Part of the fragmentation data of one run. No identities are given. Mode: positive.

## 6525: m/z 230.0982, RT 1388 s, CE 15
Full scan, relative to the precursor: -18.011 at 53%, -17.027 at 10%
large [> 20 %]: m/z 77.037 78.984 102.053 116.999 122.005 131.013 133.071 159.043 167.995

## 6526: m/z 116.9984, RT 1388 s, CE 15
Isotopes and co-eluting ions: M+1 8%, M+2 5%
large [> 20 %]: m/z 67.233 104.740

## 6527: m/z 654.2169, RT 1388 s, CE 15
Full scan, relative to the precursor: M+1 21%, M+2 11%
large [> 20 %]: m/z 159.044
small [≤ 20 %]: m/z 90.950 92.997 95.085 115.019 124.117 135.007 149.128 160.044 160.049 161.049 177.052 178.054 318.205 336.084 373.030 487.122 509.440 540.240 618.074 630.681

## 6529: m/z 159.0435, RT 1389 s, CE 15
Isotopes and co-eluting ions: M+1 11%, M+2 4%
large [> 20 %]: m/z 51.069 58.060 62.989 62.992 67.043 77.016 78.983 81.042 81.076 82.958 85.010 87.025 92.975 93.926 94.962 101.954 103.019 110.021 113.001 116.869 116.906 117.000 119.006 120.973 123.110 124.828 126.121 137.871 138.136 141.034 142.929 143.979 154.109 154.877 159.042 159.046

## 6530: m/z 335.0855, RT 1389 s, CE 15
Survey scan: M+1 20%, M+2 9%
large [> 20 %]: m/z 122.954 138.948 162.984 219.007 261.051
small [≤ 20 %]: m/z 78.984 79.054 104.945 116.998 124.027 124.950 131.014 136.969 139.949 140.945 140.962 156.954 156.959 159.045 164.963 166.942 174.984 176.999 180.994 188.997 190.978 191.976 194.969 194.975 200.997 201.998 202.976 203.978 220.008 220.985 262.055

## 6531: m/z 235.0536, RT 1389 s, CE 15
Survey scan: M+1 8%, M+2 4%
large [> 20 %]: m/z 79.000 85.967 107.960 131.958 135.008 138.946 138.954 156.959 162.979 188.997
small [≤ 20 %]: m/z 78.984 117.006 158.019 166.981 168.945 175.140 194.092

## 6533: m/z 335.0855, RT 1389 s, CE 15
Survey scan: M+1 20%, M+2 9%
large [> 20 %]: m/z 122.955 138.949 156.959 159.044 162.984 164.962 190.975 200.998 219.008 261.053
small [≤ 20 %]: m/z 80.057 81.069 102.985 104.944 106.960 124.950 139.949 140.966 146.953 166.942 176.964 176.998 178.979 188.997 190.979 194.970 195.969 201.997 202.975 203.976 208.983 216.991 220.012 221.012 262.058 335.084

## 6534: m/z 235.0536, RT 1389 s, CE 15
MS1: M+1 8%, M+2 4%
large [> 20 %]: m/z 122.955 138.949 139.945 156.958
small [≤ 20 %]: m/z 111.090 120.940 129.036 148.965 154.974 163.969 164.958 165.137 167.048 178.132 179.115 182.786 193.822 194.973 197.047 198.980 202.973 229.857

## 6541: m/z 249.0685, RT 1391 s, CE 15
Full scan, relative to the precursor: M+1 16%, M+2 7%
large [> 20 %]: m/z 51.946 52.040 53.016 56.007 62.995 70.888 77.990 84.048 85.868 99.091 103.034 115.024 116.128 123.957 137.830 145.019 145.997 147.040 147.076 148.812 148.861 150.891 153.201 157.196 161.956 189.929 192.126 202.893 220.105 221.859 227.745 227.980 228.738 231.014 234.774 241.978

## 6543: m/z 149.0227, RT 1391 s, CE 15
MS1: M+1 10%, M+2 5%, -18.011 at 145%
large [> 20 %]: m/z 57.662 88.077 94.815 97.075

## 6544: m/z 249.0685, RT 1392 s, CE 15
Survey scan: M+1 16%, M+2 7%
large [> 20 %]: m/z 76.908 109.076 118.001 122.954 131.058 180.959 193.984 213.052

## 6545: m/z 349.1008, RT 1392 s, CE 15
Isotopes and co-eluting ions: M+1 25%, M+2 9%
large [> 20 %]: m/z 122.955 138.949 159.050 162.987 164.963 178.979 190.977 219.007 238.102 262.055
small [≤ 20 %]: m/z 104.945 106.960 122.081 125.101 136.971 140.943 140.963 141.961 142.132 156.957 156.962 162.978 163.987 166.940 170.991 176.996 180.994 182.987 189.997 200.995 208.985 208.991 220.012 221.004 261.047 263.048

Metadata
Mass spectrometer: Waters SYNAPT G2-S
